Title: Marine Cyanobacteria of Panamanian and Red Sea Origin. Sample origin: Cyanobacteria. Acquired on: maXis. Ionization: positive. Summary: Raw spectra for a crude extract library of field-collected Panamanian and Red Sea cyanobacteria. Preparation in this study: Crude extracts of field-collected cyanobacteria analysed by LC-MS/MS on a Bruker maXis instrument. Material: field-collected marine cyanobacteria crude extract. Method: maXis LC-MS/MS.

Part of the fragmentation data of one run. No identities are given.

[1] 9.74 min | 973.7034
<MZ>399.2473 448.3178 462.2964 463.2969 466.1923 532.3798 533.3905 534.3929 535.3921 536.3992 555.2358 576.3463 609.2767</MZ>
<int>6 10 19 6 4 13 5 100 40 14 4 4 7</int>

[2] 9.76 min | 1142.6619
<MZ>448.3297 522.3906 532.3679 533.3799 534.3906 535.3970 536.3976 537.2270 537.3193 538.2200 555.2366 571.2083 581.2257 582.2269 609.2695 610.2735 611.2640 613.2296 614.2476 623.2876 626.2964 631.2529 632.2555 633.3448 634.3835 732.2861 1142.6593</MZ>
<int>10 6 13 5 100 25 9 8 6 10 19 5 5 6 20 9 12 10 10 7 5 59 34 4 7 7 18</int>

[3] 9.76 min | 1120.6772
<MZ>209.1172 534.3922 559.2280 560.2429 591.2592 592.2642 593.3254 609.0632 609.2708 610.1768 610.2736 611.2778 612.2910 623.2798 631.2491</MZ>
<int>3 3 3 2 3 5 2 3 100 2 36 13 2 2 4</int>

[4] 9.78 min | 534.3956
<MZ>106.0577 119.0871 135.0450 144.0728 172.1173 180.0946 190.0965 227.1186 278.1721 290.1654 291.1776 304.1969 355.0631 368.2576 371.1039 372.2605 425.2179 440.4772 446.2992 448.3190 448.4758 449.3228 450.3259 461.2670 489.7532 491.2504 492.2444 506.2634 514.3381 525.8779 531.3477 532.3725 534.3925</MZ>
<int>1 1 1 1 1 1 1 1 1 1 1 1 1 1 1 1 1 1 2 35 1 12 3 1 1 1 1 1 1 1 1 3 100</int>

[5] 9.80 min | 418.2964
<MZ>125.0618 134.0967 135.0410 136.0453 138.0475 142.9998 143.0774 153.0570 171.0677 188.0524 227.1283 247.1682 309.1267 340.2157 418.2916</MZ>
<int>53 54 27 58 37 34 33 43 44 52 26 36 38 37 100</int>

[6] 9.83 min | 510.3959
<MZ>91.0571 95.0854 105.0694 117.0710 121.0632 131.0845 135.1119 137.0586 143.0898 145.0929 153.1278 161.1286 166.0771 170.1496 171.1127 193.1008 205.0819 219.0126 253.0631 323.2242 367.2374 424.3157 426.3342 492.3821 493.3871 494.4001 495.3955 507.3025 510.3943</MZ>
<int>12 13 11 10 12 12 8 7 7 5 7 8 8 9 13 9 12 8 7 6 6 9 6 100 23 33 13 15 26</int>

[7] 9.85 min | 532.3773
<MZ>187.1503 231.1163 303.1971 335.2226 432.3863 446.2996 447.3011 448.3152 465.7337 499.5092 514.3465 528.4789 529.3853 530.3280 530.3982 532.3755</MZ>
<int>8 8 7 7 7 35 7 5 7 5 5 6 6 11 5 100</int>

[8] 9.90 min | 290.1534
<MZ>163.9177 197.1021 202.0997 203.1079 204.1117 208.0985 210.1127 211.1188 215.1108 216.1144 217.0983 217.1248 218.1306 223.1234 224.1329 230.1347 231.1369 232.1278 238.1302 244.1309 246.1293 253.1341 254.1355 255.1265 258.1422 260.1395 261.1432 267.1497 268.1552 269.1418 281.1417 290.1502</MZ>
<int>8 11 8 20 19 13 17 10 11 13 10 21 50 54 29 14 25 100 27 10 63 86 13 19 8 37 8 82 16 9 12 32</int>

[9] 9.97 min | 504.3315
<MZ>46.9922 121.0977 122.0654 144.0779 144.9984 162.1269 163.1116 167.0415 180.1342 181.1264 182.1246 190.1233 191.1228 201.9867 206.1194 208.1369 209.1158 213.0850 216.1020 236.1275 237.1327 247.0943 254.1442 263.0687 305.1729 329.3400 332.1833 369.2091 392.2082 444.3016 498.3474 502.3154 504.3303</MZ>
<int>6 3 7 6 4 3 10 4 4 6 3 4 5 4 4 8 8 4 6 13 3 3 9 4 4 4 12 6 3 10 4 8 100</int>

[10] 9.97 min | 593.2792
<MZ>121.0662 158.1012 191.0642 219.1891 234.1501 311.3041 320.1795 351.1174 351.1483 354.0629 382.7169 442.3733 460.2303 461.2275 471.3303 473.2262 474.2447 477.2569 478.2582 487.2529 488.2559 505.2152 518.2548 530.2280 531.2396 532.2372 533.2551 534.2606 535.2559 562.8710 564.2779 590.2486 590.3661 591.2628 591.3682 593.2748</MZ>
<int>6 6 5 4 6 4 6 7 4 5 6 5 5 9 5 6 6 6 5 6 9 6 6 5 7 15 26 14 4 5 5 15 11 59 13 100</int>

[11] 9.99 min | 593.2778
<MZ>149.0213 189.1309 216.1366 280.1491 281.1402 363.1501 415.2569 418.2250 431.1927 433.2049 447.2196 460.2198 461.2329 462.2337 473.2386 485.2372 486.2368 487.2500 488.2417 491.1972 491.2391 505.2210 506.2258 530.3454 531.2366 532.2413 533.2532 534.2575 535.2653 564.2358 565.2807 590.2453 590.3724 591.2576 591.3714 593.2755</MZ>
<int>4 8 5 4 4 4 5 4 5 6 5 6 13 9 9 4 5 11 4 4 4 10 10 4 11 10 42 19 4 4 9 18 19 41 6 100</int>

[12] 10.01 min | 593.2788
<MZ>216.1414 234.1502 244.1369 262.1396 280.1520 312.1447 352.1198 358.1914 418.2262 420.2290 444.2291 447.2171 460.2268 461.2318 477.2410 486.2341 487.2498 492.2540 493.2576 494.2642 505.2267 506.2270 530.2355 530.3447 531.2418 533.2520 533.3223 534.2535 564.2311 565.2738 575.2632 590.2430 590.3656 591.2529 591.3722 593.2764</MZ>
<int>2 2 3 3 2 2 3 4 3 3 3 3 5 3 3 2 2 3 2 3 4 3 2 2 5 33 2 14 3 5 2 6 17 9 8 100</int>

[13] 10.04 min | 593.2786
<MZ>177.0733 216.1357 219.1702 234.1618 262.1445 271.1124 279.2644 422.7387 431.1862 459.2184 460.2246 461.2299 462.2371 470.3242 473.2358 476.2605 487.2465 492.2438 505.2205 522.2883 523.3016 532.3199 533.2537 534.2542 535.2485 536.2686 562.2613 564.2334 565.2339 565.2782 568.2795 590.2505 590.3624 591.2554 591.3608 593.2743</MZ>
<int>3 3 3 3 4 4 3 3 3 3 8 8 4 3 3 3 3 6 10 3 3 3 34 12 4 3 4 4 4 5 4 4 14 5 8 100</int>

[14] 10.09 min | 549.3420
<MZ>109.0991 133.0669 135.0795 161.0612 177.1128 179.0686 189.0512 190.1228 207.0645 217.1155 223.0638 265.0670 276.1560 293.0998 308.1028 313.2033 325.1012 331.2247 340.1629 377.1902 378.2344 386.7181 437.1815 437.2185 438.2099 442.3085 461.2647 490.2700 491.2358 491.3232 492.2381 533.2643 546.3754 547.3060 547.3569 549.3399</MZ>
<int>3 6 4 6 4 3 5 3 5 6 4 4 4 3 4 3 5 5 3 8 4 4 4 5 3 3 5 3 3 3 4 5 15 3 8 100</int>

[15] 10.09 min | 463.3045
<MZ>134.1008 135.0964 203.1552 219.0924 242.9704 244.9729 382.3119 383.3210 436.1573 461.2418 461.3226 463.3018</MZ>
<int>6 8 6 4 5 5 7 5 6 4 5 100</int>

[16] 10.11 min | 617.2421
<MZ>91.0703 143.0861 360.1842 472.2162 473.2281 475.2085 477.2296 482.2048 483.2173 485.2045 497.1982 498.2054 499.2107 500.2164 501.2328 503.2388 515.2348 521.2614 526.1967 531.2368 541.2251 543.2004 544.2122 545.2155 546.2176 547.2300 549.2557 551.2737 554.4003 559.2419 577.2391 594.4801 605.2643 614.4136 615.4222 617.2387</MZ>
<int>8 9 8 14 9 8 8 8 7 7 9 20 45 17 24 14 12 12 8 25 8 47 13 42 14 14 9 9 8 14 10 8 19 8 8 100</int>

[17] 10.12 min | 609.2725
<MZ>149.1007 165.0913 181.0490 182.0888 215.0427 234.1477 247.2080 259.1346 308.1458 388.2214 419.2762 440.4082 450.2465 463.2112 464.2104 477.2268 478.2310 481.2586 499.2376 500.2484 503.2580 522.2201 533.2568 534.2584 537.2571 540.5969 548.2415 549.2447 550.2555 551.2625 552.2598 564.1558 607.2424 607.3536 607.4850 609.2700</MZ>
<int>5 5 6 6 6 5 6 6 8 6 21 6 5 5 6 9 6 5 29 7 5 5 11 5 8 5 6 5 35 21 6 5 10 12 5 100</int>

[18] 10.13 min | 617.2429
<MZ>471.2192 472.2237 474.2363 476.2256 477.2261 484.2238 485.2314 489.2303 497.1954 498.2030 499.2112 500.2181 501.2255 502.2252 503.2407 515.2438 517.2258 521.2503 522.2159 525.1973 530.2034 531.2358 533.2470 543.2023 544.2036 545.2178 546.2181 548.2444 549.2455 550.2590 551.2654 558.2223 559.2343 605.2709 614.3590 617.2396</MZ>
<int>8 11 10 19 20 8 21 8 24 71 60 28 22 10 17 22 9 9 8 14 8 29 12 87 46 31 18 9 21 20 22 12 33 10 8 100</int>

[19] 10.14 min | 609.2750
<MZ>196.1165 205.0770 247.2026 250.1695 269.0941 273.2253 394.2640 407.2167 419.2764 420.2753 435.2136 450.2327 463.2158 476.2405 477.2231 478.2313 494.1951 499.2424 506.2715 521.2167 533.2569 534.2568 535.2429 536.2408 540.5650 550.2567 551.2561 552.2565 564.1554 566.1617 571.4996 606.2840 607.2544 607.3436 607.4001 609.2706</MZ>
<int>3 3 4 3 4 3 3 4 6 3 4 5 8 7 15 4 3 11 3 4 6 4 3 4 3 23 15 3 8 4 3 3 5 3 3 100</int>

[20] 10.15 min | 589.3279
<MZ>111.1119 124.9330 125.0025 145.0961 154.0634 170.9774 245.1180 245.1556 277.0785 291.2107 295.1934 313.1829 331.2163 332.2201 334.2037 351.1245 375.2483 391.0891 422.2544 453.2041 477.1924 477.2613 478.2103 482.2064 483.2185 485.2615 499.2057 503.2063 528.1907 531.3269 533.2571 551.4331 586.3915 587.3925 587.4400 589.3245</MZ>
<int>8 11 12 6 9 8 6 9 10 8 6 6 6 6 6 11 14 7 9 6 21 9 7 7 7 6 6 6 6 6 6 11 9 12 11 100</int>

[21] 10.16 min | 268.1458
<MZ>94.0726 98.0118 104.0661 124.0320 126.0372 127.0233 133.0979 140.0150 140.0539 151.0478 152.0521 153.0606 159.1171 166.0671 167.0750 168.0814 169.0562 176.0599 178.0689 179.0783 182.0636 183.0700 184.0619 190.0681 192.0825 194.0830 195.0855 216.0837 230.1017 234.1157 235.1215 246.1323 247.1339 252.1458 266.1671 268.1442</MZ>
<int>2 2 2 3 4 2 5 3 2 4 5 4 2 2 2 2 11 2 2 2 14 4 2 3 5 2 2 2 2 2 2 5 2 2 4 100</int>

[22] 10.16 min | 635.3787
<MZ>134.0959 219.0961 220.0982 251.0904 295.1930 313.2015 404.2103 460.2585 463.2301 485.1904 489.2325 498.2054 499.2126 500.2222 501.2221 503.2516 504.2522 505.1980 505.2613 515.3272 532.1849 533.2046 538.2518 548.2386 549.2458 565.2158 565.2487 631.3952 632.1401 632.4145 633.1495 633.2405 633.3517 633.4086 633.5267 635.3730</MZ>
<int>17 16 10 12 11 14 11 12 22 12 10 10 38 29 14 10 25 10 12 10 38 13 10 55 22 9 17 14 20 40 20 20 32 17 10 100</int>

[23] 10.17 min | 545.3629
<MZ>119.0474 121.0638 122.0676 125.0011 133.0661 151.0740 161.0605 165.0967 169.0290 179.0744 189.0517 197.0751 207.0632 208.0661 225.0731 226.0776 243.0842 265.0644 299.0214 307.0959 308.0958 356.2061 377.1986 378.2217 419.2108 426.7557 433.1719 433.2297 434.2332 437.2125 467.3373 489.3143 502.3123 543.3892 543.7447 545.3610</MZ>
<int>16 26 13 12 20 18 11 22 16 27 18 12 21 14 94 24 41 19 16 100 30 18 23 13 13 14 34 34 17 46 20 12 12 19 12 18</int>

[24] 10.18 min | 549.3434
<MZ>151.0732 179.0712 197.0842 207.0684 225.0765 265.0672 308.0959 377.1910 434.2448 435.2549 436.2505 437.2094 448.2604 449.1951 463.2137 463.2767 464.2134 465.2094 477.2265 478.2358 489.3203 490.3117 492.2467 507.2719 508.2741 509.2113 521.2635 522.2306 522.2422 523.2259 523.2698 533.2470 546.3078 546.3729 547.3798 549.3386</MZ>
<int>3 3 2 3 3 5 2 6 3 6 5 3 4 2 17 2 7 2 2 3 3 3 2 7 5 2 3 3 3 2 3 2 2 7 3 100</int>

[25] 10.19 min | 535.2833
<MZ>95.0861 119.0891 126.0344 169.0530 184.0587 223.1111 242.1753 245.1307 246.1351 250.1271 250.1789 251.1383 251.1834 285.1410 304.1744 359.1600 413.3417 448.3209 456.2244 472.2654 485.1864 487.2385 489.2412 500.2160 501.2261 504.2420 505.2615 506.2557 515.2417 516.2465 531.2498 532.3090 532.3698 533.2526 533.3759 535.2803</MZ>
<int>6 4 6 9 12 4 4 4 6 9 4 6 4 4 6 5 5 4 5 5 5 5 6 4 4 6 8 5 24 9 5 7 10 54 9 100</int>

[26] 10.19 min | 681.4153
<MZ>110.1079 135.0843 207.0719 225.1596 227.2145 241.1890 264.2619 291.1727 348.1321 361.2072 463.3022 479.2513 527.2022 527.3043 536.1357 564.1652 576.2759 586.3189 590.3469 592.1428 603.3834 605.3799 621.3838 662.3325 663.3391 666.1813 668.1959 677.4964 678.2464 678.4365 679.4020 681.4140</MZ>
<int>8 10 5 9 8 8 6 7 7 11 8 8 8 12 7 7 6 9 8 14 9 6 12 7 11 24 6 11 6 12 7 100</int>

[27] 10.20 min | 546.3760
<MZ>121.0641 124.9975 155.0425 161.0586 169.0548 179.0720 189.0502 197.0823 225.0774 226.0793 243.0879 265.0671 307.0949 308.0975 325.0795 334.6808 377.1926 378.2323 420.2277 433.1671 433.2304 434.2425 435.2435 437.2163 448.2636 449.2000 463.2110 476.2198 477.2149 477.2569 489.3177 522.2440 543.3968 544.3741 544.8693 546.3768</MZ>
<int>44 20 16 38 18 27 32 19 48 16 29 24 68 20 19 18 33 19 19 27 61 26 26 54 15 24 42 27 32 15 37 22 22 20 14 100</int>

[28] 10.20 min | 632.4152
<MZ>205.0866 233.0811 251.0926 313.2064 331.2122 334.1986 351.1040 460.2707 461.2320 463.2317 473.2389 489.2266 497.1952 498.2086 499.2134 500.2180 501.2242 502.2294 503.2412 504.2500 515.3315 520.2746 546.2233 547.2355 548.2409 549.2490 551.4376 559.2215 567.2429 572.3899 575.3622 576.3587 629.4193 630.3299 630.4009 632.4093</MZ>
<int>19 19 24 27 30 19 17 40 18 39 18 25 27 49 50 77 45 19 48 51 17 18 21 16 100 66 20 17 17 31 18 17 17 19 43 93</int>

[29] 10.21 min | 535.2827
<MZ>109.0982 133.1015 134.0416 151.0462 153.0619 169.0525 176.0560 182.0638 210.0993 224.1155 225.0405 246.1292 251.1761 258.1295 278.1546 359.1602 374.2503 423.2750 435.2629 447.2197 460.2380 461.2275 472.1871 473.2302 488.2471 490.2358 500.2234 505.2518 507.2767 515.2455 516.2466 532.3735 533.2538 533.3816 533.4703 535.2780</MZ>
<int>5 5 5 7 4 7 6 6 4 5 6 8 6 5 4 14 6 4 6 4 4 5 4 6 4 5 9 8 6 21 16 18 88 21 4 100</int>

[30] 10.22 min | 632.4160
<MZ>239.1397 251.0931 257.1890 269.0993 460.2660 461.2739 463.2348 470.2199 483.9173 484.1794 487.2076 488.2134 489.2214 497.1971 498.2041 499.2108 500.2196 501.2215 502.2328 503.2380 504.2522 505.2672 516.2170 520.3011 533.2214 546.2264 547.2276 548.2376 549.2434 563.2689 572.3895 575.3546 591.2610 629.3499 630.4005 632.4092</MZ>
<int>14 24 17 18 25 14 16 19 15 14 28 17 27 25 35 63 86 51 18 57 57 18 16 26 16 55 34 100 28 20 14 14 14 27 21 88</int>

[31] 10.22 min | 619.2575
<MZ>114.0345 124.0720 169.1040 254.1065 449.2426 460.1882 473.2346 476.2166 477.2277 484.2204 485.2261 486.1933 493.7315 498.2031 499.2110 500.2182 501.2273 503.2481 504.2485 505.2154 515.2740 521.2560 531.2363 533.2670 545.2180 546.2308 549.2425 550.2589 551.2557 559.2366 561.4463 605.2759 616.8975 617.2402 617.4189 619.2571</MZ>
<int>38 28 39 53 41 37 29 51 45 29 39 43 38 36 100 74 34 35 42 31 63 45 60 33 29 58 58 85 49 97 38 59 42 47 92 63</int>

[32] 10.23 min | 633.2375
<MZ>223.0951 251.0956 269.1026 403.2159 442.2152 463.2366 471.2209 473.2319 475.2115 483.1820 486.2007 487.2082 488.2174 489.2237 490.2381 497.1969 498.2020 499.2071 500.2229 501.2278 502.2332 503.2396 504.2531 505.2589 514.2000 523.2532 533.2131 534.2283 546.2259 546.2864 547.2256 548.2435 549.2419 575.3647 630.4058 633.2325</MZ>
<int>11 7 9 17 8 10 11 8 8 12 11 9 9 16 9 32 21 23 52 16 25 19 18 9 13 8 11 10 70 9 21 33 27 7 11 100</int>

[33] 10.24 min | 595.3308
<MZ>134.1026 250.0786 292.1558 293.1534 335.1290 348.2119 366.2316 418.2004 421.0790 421.2387 422.2581 423.2451 431.0603 447.2130 449.2850 460.2206 479.2397 493.2678 494.2703 507.2758 520.3596 522.2946 523.3151 533.2543 534.2664 567.3027 568.3009 592.3561 593.2747 593.4858 595.3254</MZ>
<int>4 6 4 6 6 8 6 6 4 9 6 5 6 5 6 5 6 7 8 7 4 8 6 6 8 9 5 7 26 6 100</int>

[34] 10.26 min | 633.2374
<MZ>152.0459 217.2006 218.1131 251.0938 392.3195 442.2115 443.2262 460.2583 463.2305 470.2040 486.2100 487.2127 488.2133 489.2250 496.1797 497.1968 498.2043 499.2033 500.2212 501.2333 502.2431 504.2542 513.2003 516.3358 517.2149 529.2178 531.2327 546.2243 547.2294 548.2418 549.2480 550.2363 552.8038 575.3517 630.3977 633.2347</MZ>
<int>4 4 4 4 6 6 4 8 7 6 9 8 6 8 4 18 21 11 10 19 7 6 4 4 4 7 6 34 14 5 4 5 4 4 4 100</int>

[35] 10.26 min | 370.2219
<MZ>97.0090 119.0859 131.0836 133.1000 143.0830 144.0908 145.1003 146.0982 152.0521 153.0596 154.0667 157.0967 164.0516 166.0700 171.1169 177.0574 178.0681 179.0752 180.0822 185.1328 190.0686 192.0841 204.0825 216.0841 218.1004 256.1144 257.1333 270.1307 272.1470 286.1609 296.1485 297.1488 338.1932 339.1958 340.1977 370.2178</MZ>
<int>7 4 3 3 7 3 5 5 18 7 3 4 14 3 3 5 44 18 5 12 3 6 6 4 9 4 3 5 4 12 7 3 100 29 9 16</int>

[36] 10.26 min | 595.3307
<MZ>105.0717 166.0802 200.1392 209.0978 246.1476 348.2143 421.2425 422.2383 460.2213 461.2291 466.2359 479.2396 480.2429 492.2473 494.2561 497.2238 505.2320 507.2701 520.3665 522.2870 523.2933 533.2544 534.2620 553.4198 566.2812 567.2941 568.2996 592.3433 592.4091 593.2750 593.3610 595.3279</MZ>
<int>6 7 10 7 10 7 12 15 8 5 8 9 6 9 5 8 8 16 5 10 7 17 11 5 13 22 14 11 6 38 8 100</int>

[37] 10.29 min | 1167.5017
<MZ>497.2017 533.2560 534.2564 535.0918 535.1539 535.2693 535.5806 536.2728 537.2758 546.2230 548.2197 557.2562 571.3997 599.1537 605.2619 616.2332 632.4131 633.0928 633.2332 633.3566 634.2333 635.2426 635.3677 636.2687 637.3002 660.2859 1042.6969 1167.4883</MZ>
<int>2 37 13 4 3 100 4 41 8 4 2 3 4 3 3 2 2 2 38 3 21 6 4 5 5 2 3 4</int>

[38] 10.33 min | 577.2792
<MZ>177.0602 218.1544 266.1385 296.2013 366.1503 373.1993 411.2623 449.2265 451.1526 476.2116 477.2350 491.2422 521.2205 521.3953 522.2154 522.2596 537.2769 549.2574 550.2598 553.2696 574.3297 574.3969 575.4186 577.2758</MZ>
<int>8 7 7 7 6 5 7 7 5 5 7 6 6 8 7 7 5 19 11 5 5 7 9 100</int>

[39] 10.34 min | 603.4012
<MZ>145.1012 165.0833 208.1294 223.1467 240.0940 247.1346 305.1414 325.2109 330.1269 412.2106 433.2221 447.2195 448.2210 460.2267 461.2296 461.3741 462.2455 489.2658 505.2280 506.2437 507.2311 519.2385 525.3184 531.2411 533.2530 534.2616 535.2718 536.2723 542.3588 550.2502 563.3109 596.9130 601.3644 601.4250 601.4700 603.3939</MZ>
<int>8 9 7 10 9 14 6 13 8 9 8 9 10 28 9 7 7 10 13 9 7 8 8 7 100 30 59 24 8 11 10 9 7 7 12 34</int>

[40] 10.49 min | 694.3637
<MZ>166.1557 185.1286 343.2083 352.1736 355.1709 465.2306 477.2204 485.2077 486.2452 487.2183 501.2326 502.2331 503.2390 504.2429 515.2423 528.3035 546.3315 561.3469 562.3596 563.3643 586.3171 589.2488 589.3367 591.3386 600.3291 601.3342 616.3281 617.3363 618.3503 619.3481 676.3502 677.3549 678.3423 691.4752 692.3914 694.3640</MZ>
<int>10 12 10 11 9 12 10 9 11 15 22 19 16 12 12 11 14 11 10 12 9 10 15 10 40 34 14 15 18 10 100 58 20 10 11 36</int>
